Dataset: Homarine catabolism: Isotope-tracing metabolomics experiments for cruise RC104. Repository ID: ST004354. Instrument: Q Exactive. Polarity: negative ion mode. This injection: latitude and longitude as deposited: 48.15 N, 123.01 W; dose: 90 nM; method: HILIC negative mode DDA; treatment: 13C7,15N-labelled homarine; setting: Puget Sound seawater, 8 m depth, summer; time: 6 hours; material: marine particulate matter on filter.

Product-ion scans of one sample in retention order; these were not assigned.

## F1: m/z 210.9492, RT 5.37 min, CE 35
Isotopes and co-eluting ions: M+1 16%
|Peak m/z|Relative [%]|
|:-:|:-:|
|61.987|100|
|62.984|3|
|63.961|22|
|64.969|44|
|92.049|13|
|93.033|1|
|134.027|2|
|136.043|10|
|141.001|19|
|146.097|18|
|148.112|28|
|156.012|9|
|210.949|42|

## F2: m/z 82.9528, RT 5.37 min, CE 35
|Peak m/z|Relative [%]|
|:-:|:-:|
|66.958|6|
|82.953|100|

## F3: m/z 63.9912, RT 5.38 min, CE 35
|Peak m/z|Relative [%]|
|:-:|:-:|
|63.991|100|

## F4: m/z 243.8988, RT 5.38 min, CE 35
|Peak m/z|Relative [%]|
|:-:|:-:|
|61.987|100|
|151.913|3|
|197.906|25|
|243.899|28|

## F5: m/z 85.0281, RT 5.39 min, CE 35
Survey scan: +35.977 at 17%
|Peak m/z|Relative [%]|
|:-:|:-:|
|58.025|8|
|68.955|75|
|78.968|10|
|85.028|100|

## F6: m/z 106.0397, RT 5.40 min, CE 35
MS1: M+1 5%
|Peak m/z|Relative [%]|
|:-:|:-:|
|59.995|3|
|64.018|8|
|65.013|14|
|97.989|2|
|106.040|100|

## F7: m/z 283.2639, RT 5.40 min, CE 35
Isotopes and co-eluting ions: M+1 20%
|Peak m/z|Relative [%]|
|:-:|:-:|
|283.264|100|

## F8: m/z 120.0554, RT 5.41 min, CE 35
|Peak m/z|Relative [%]|
|:-:|:-:|
|54.016|2|
|61.987|24|
|79.029|6|
|103.919|3|
|120.056|100|

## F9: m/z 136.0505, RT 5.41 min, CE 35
|Peak m/z|Relative [%]|
|:-:|:-:|
|61.987|64|
|66.093|54|
|93.044|85|
|96.031|49|
|109.039|91|
|109.941|67|
|136.051|100|

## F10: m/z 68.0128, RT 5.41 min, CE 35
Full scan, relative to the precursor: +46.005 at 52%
|Peak m/z|Relative [%]|
|:-:|:-:|
|50.002|33|
|68.013|100|

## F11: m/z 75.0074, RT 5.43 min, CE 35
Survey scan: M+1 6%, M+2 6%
|Peak m/z|Relative [%]|
|:-:|:-:|
|59.966|51|
|64.339|5|
|70.640|5|
|72.318|5|
|75.007|100|

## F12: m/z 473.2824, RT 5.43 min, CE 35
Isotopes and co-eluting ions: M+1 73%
|Peak m/z|Relative [%]|
|:-:|:-:|
|61.003|1|
|68.942|1|
|78.902|1|
|97.934|1|
|99.870|1|
|146.965|1|
|205.159|8|
|223.951|2|
|457.252|4|
|473.283|100|

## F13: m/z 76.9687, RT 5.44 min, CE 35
|Peak m/z|Relative [%]|
|:-:|:-:|
|59.966|3|
|59.984|3|
|76.969|100|

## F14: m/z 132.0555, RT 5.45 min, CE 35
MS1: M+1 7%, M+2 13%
|Peak m/z|Relative [%]|
|:-:|:-:|
|65.013|26|
|67.029|53|
|77.013|5|
|81.044|15|
|91.029|100|
|93.000|9|
|105.045|36|
|132.056|91|

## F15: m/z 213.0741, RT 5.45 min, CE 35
|Peak m/z|Relative [%]|
|:-:|:-:|
|63.961|9|
|64.969|21|
|92.049|3|
|93.053|3|
|136.043|2|
|137.046|2|
|141.001|4|
|142.004|5|
|147.100|7|
|148.112|2|
|149.115|11|
|156.012|2|
|157.015|2|
|213.078|100|

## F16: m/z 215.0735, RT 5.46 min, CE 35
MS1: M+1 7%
|Peak m/z|Relative [%]|
|:-:|:-:|
|65.957|10|
|66.965|21|
|92.049|3|
|93.053|3|
|138.038|3|
|139.042|1|
|142.996|4|
|144.000|4|
|144.008|6|
|147.100|8|
|149.115|14|
|159.011|3|
|171.102|2|
|215.074|100|

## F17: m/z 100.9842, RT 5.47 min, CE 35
|Peak m/z|Relative [%]|
|:-:|:-:|
|56.995|100|
|58.029|58|
|59.020|27|
|60.992|53|
|61.987|40|
|74.992|37|
|91.955|30|

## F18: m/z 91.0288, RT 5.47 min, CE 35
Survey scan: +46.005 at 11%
|Peak m/z|Relative [%]|
|:-:|:-:|
|50.002|17|
|59.966|6|
|62.073|2|
|64.018|3|
|65.013|2|
|74.990|32|
|75.961|6|
|78.948|2|
|80.965|2|
|83.071|2|
|91.029|100|

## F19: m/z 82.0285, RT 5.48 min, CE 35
|Peak m/z|Relative [%]|
|:-:|:-:|
|64.018|4|
|65.997|9|
|66.008|12|
|66.958|8|
|82.029|100|

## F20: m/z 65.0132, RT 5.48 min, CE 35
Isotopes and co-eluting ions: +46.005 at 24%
|Peak m/z|Relative [%]|
|:-:|:-:|
|61.902|1|
|65.013|100|

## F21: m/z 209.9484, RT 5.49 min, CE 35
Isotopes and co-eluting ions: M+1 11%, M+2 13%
|Peak m/z|Relative [%]|
|:-:|:-:|
|61.987|100|
|141.001|1|
|156.011|1|
|209.949|48|

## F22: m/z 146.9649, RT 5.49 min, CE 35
|Peak m/z|Relative [%]|
|:-:|:-:|
|61.987|100|

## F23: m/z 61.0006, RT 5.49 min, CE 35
|Peak m/z|Relative [%]|
|:-:|:-:|
|60.992|100|

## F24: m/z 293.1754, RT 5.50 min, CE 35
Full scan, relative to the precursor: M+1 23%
|Peak m/z|Relative [%]|
|:-:|:-:|
|61.987|20|
|71.013|7|
|96.959|4|
|146.965|10|
|183.949|2|
|192.115|6|
|218.094|2|
|220.146|48|
|221.154|100|
|236.105|84|
|236.125|3|
|293.178|32|

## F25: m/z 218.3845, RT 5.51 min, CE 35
|Peak m/z|Relative [%]|
|:-:|:-:|
|75.069|16|
|83.049|23|
|83.982|15|
|85.028|34|
|106.952|15|
|124.951|15|
|215.748|100|

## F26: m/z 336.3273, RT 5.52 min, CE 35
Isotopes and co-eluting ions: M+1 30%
|Peak m/z|Relative [%]|
|:-:|:-:|
|58.029|4|
|59.007|2|
|61.900|2|
|61.987|3|
|69.066|2|
|77.887|2|
|78.896|2|
|134.014|2|
|218.155|10|
|274.881|8|
|318.888|7|
|336.327|100|

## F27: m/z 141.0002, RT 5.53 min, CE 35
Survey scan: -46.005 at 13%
|Peak m/z|Relative [%]|
|:-:|:-:|
|54.901|12|
|57.013|10|
|63.961|78|
|74.993|100|
|76.886|12|
|93.033|14|
|108.024|11|
|141.001|56|

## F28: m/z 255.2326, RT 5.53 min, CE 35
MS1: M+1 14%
|Peak m/z|Relative [%]|
|:-:|:-:|
|255.233|100|

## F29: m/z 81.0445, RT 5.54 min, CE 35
|Peak m/z|Relative [%]|
|:-:|:-:|
|64.018|5|
|65.013|18|
|69.096|1|
|81.045|100|

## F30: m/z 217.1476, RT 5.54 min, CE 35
|Peak m/z|Relative [%]|
|:-:|:-:|
|61.987|57|
|119.123|64|
|124.890|74|
|173.182|76|
|179.003|62|
|187.109|81|
|188.894|100|

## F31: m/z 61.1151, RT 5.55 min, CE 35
|Peak m/z|Relative [%]|
|:-:|:-:|
|60.992|100|

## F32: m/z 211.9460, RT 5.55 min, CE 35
|Peak m/z|Relative [%]|
|:-:|:-:|
|61.987|5|
|63.961|48|
|64.969|100|
|91.980|3|
|92.049|28|
|93.033|5|
|134.027|3|
|136.043|23|
|141.001|37|
|146.097|39|
|148.112|62|
|156.012|20|

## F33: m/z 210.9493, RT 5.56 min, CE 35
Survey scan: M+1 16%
|Peak m/z|Relative [%]|
|:-:|:-:|
|61.987|100|
|62.984|3|
|63.961|19|
|64.969|40|
|92.049|11|
|93.033|1|
|134.027|1|
|136.043|8|
|141.001|16|
|146.097|15|
|148.112|22|
|156.012|8|
|210.949|39|

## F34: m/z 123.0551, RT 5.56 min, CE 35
|Peak m/z|Relative [%]|
|:-:|:-:|
|56.995|13|
|58.029|19|
|64.018|16|
|65.013|10|
|81.045|100|
|82.029|35|
|106.909|7|
|108.984|7|
|118.056|7|
|123.055|73|

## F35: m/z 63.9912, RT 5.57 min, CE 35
|Peak m/z|Relative [%]|
|:-:|:-:|
|63.961|1|
|63.991|100|

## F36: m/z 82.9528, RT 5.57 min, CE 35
|Peak m/z|Relative [%]|
|:-:|:-:|
|66.958|6|
|82.953|100|

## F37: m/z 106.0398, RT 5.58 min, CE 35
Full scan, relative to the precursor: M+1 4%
|Peak m/z|Relative [%]|
|:-:|:-:|
|59.995|1|
|64.018|12|
|65.013|15|
|106.040|100|

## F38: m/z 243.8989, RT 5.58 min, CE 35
|Peak m/z|Relative [%]|
|:-:|:-:|
|61.987|100|
|151.912|3|
|197.906|28|
|220.105|1|
|243.899|30|

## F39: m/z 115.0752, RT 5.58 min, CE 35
|Peak m/z|Relative [%]|
|:-:|:-:|
|59.013|17|
|71.013|9|
|71.049|21|
|73.040|9|
|115.075|100|

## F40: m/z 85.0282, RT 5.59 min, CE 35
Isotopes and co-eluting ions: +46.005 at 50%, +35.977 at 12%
|Peak m/z|Relative [%]|
|:-:|:-:|
|68.955|41|
|85.028|100|

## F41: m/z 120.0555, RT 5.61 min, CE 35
|Peak m/z|Relative [%]|
|:-:|:-:|
|53.927|2|
|53.948|2|
|61.987|12|
|65.013|3|
|66.021|2|
|71.906|2|
|79.029|5|
|120.056|100|

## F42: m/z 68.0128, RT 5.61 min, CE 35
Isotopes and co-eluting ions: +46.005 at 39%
|Peak m/z|Relative [%]|
|:-:|:-:|
|50.002|39|
|54.193|1|
|59.752|1|
|65.997|4|
|66.225|1|
|68.013|100|

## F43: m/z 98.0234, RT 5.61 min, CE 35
|Peak m/z|Relative [%]|
|:-:|:-:|
|68.029|6|
|98.024|100|

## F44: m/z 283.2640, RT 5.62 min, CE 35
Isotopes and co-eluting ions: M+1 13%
|Peak m/z|Relative [%]|
|:-:|:-:|
|283.264|100|

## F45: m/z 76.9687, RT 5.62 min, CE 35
|Peak m/z|Relative [%]|
|:-:|:-:|
|59.966|4|
|59.984|4|
|76.969|100|

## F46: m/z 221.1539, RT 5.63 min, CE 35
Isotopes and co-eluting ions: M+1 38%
|Peak m/z|Relative [%]|
|:-:|:-:|
|61.987|6|
|71.049|1|
|78.918|5|
|84.104|1|
|103.910|1|
|121.028|1|
|127.075|1|
|154.837|1|
|159.886|5|
|160.813|1|
|164.083|1|
|195.899|1|
|207.139|1|
|221.154|100|

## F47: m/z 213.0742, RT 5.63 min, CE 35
|Peak m/z|Relative [%]|
|:-:|:-:|
|63.961|10|
|64.969|20|
|92.049|3|
|93.053|3|
|136.043|2|
|137.046|2|
|141.000|3|
|142.004|5|
|147.100|7|
|148.112|1|
|149.115|12|
|156.012|1|
|157.015|2|
|213.078|100|

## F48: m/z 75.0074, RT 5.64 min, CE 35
|Peak m/z|Relative [%]|
|:-:|:-:|
|51.982|4|
|53.505|4|
|54.542|4|
|59.966|21|
|60.904|4|
|70.383|4|
|72.433|5|
|75.007|100|

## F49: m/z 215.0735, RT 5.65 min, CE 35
|Peak m/z|Relative [%]|
|:-:|:-:|
|65.957|11|
|66.965|23|
|92.049|2|
|93.053|4|
|122.893|2|
|138.038|3|
|139.042|2|
|142.996|4|
|144.000|4|
|144.008|4|
|147.100|9|
|149.115|15|
|159.011|2|
|215.074|100|

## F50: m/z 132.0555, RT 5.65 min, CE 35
|Peak m/z|Relative [%]|
|:-:|:-:|
|52.975|5|
|64.018|9|
|65.013|16|
|67.029|66|
|69.019|5|
|72.007|6|
|77.013|10|
|81.045|21|
|91.029|100|
|93.000|10|
|95.873|5|
|105.045|31|
|132.056|96|

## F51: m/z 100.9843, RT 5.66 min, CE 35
|Peak m/z|Relative [%]|
|:-:|:-:|
|50.897|33|
|55.036|33|
|56.995|100|
|58.029|63|
|60.992|53|
|74.993|66|
|79.074|41|
|97.046|36|

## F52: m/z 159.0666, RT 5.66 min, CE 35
|Peak m/z|Relative [%]|
|:-:|:-:|
|57.033|9|
|61.987|64|
|65.013|26|
|78.918|100|
|91.029|8|
|93.053|10|
|106.040|26|
|113.023|15|
|115.075|9|
|118.040|12|
|119.048|9|
|131.034|7|
|132.056|35|
|159.067|39|

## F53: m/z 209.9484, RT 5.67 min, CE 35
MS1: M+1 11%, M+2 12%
|Peak m/z|Relative [%]|
|:-:|:-:|
|61.987|100|
|141.001|2|
|156.012|1|
|209.949|49|

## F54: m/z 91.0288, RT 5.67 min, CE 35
|Peak m/z|Relative [%]|
|:-:|:-:|
|50.002|23|
|59.966|3|
|64.018|4|
|65.013|2|
|73.913|1|
|74.989|21|
|75.961|4|
|91.029|100|

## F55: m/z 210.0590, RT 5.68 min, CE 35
|Peak m/z|Relative [%]|
|:-:|:-:|
|61.987|100|
|141.001|2|
|156.012|2|
|210.059|3|

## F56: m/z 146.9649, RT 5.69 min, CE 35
|Peak m/z|Relative [%]|
|:-:|:-:|
|61.987|100|

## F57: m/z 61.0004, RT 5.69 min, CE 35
|Peak m/z|Relative [%]|
|:-:|:-:|
|60.992|100|

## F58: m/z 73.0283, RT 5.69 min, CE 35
|Peak m/z|Relative [%]|
|:-:|:-:|
|50.186|2|
|63.850|1|
|63.882|2|
|73.028|100|

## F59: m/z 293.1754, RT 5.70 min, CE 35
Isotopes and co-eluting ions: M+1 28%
|Peak m/z|Relative [%]|
|:-:|:-:|
|61.987|19|
|71.013|7|
|79.956|3|
|96.959|4|
|146.965|10|
|192.115|7|
|193.159|2|
|220.146|47|
|221.154|100|
|222.276|2|
|236.105|81|
|249.186|3|
|271.198|3|
|293.178|25|

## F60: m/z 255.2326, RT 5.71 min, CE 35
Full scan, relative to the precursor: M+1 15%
|Peak m/z|Relative [%]|
|:-:|:-:|
|255.233|100|
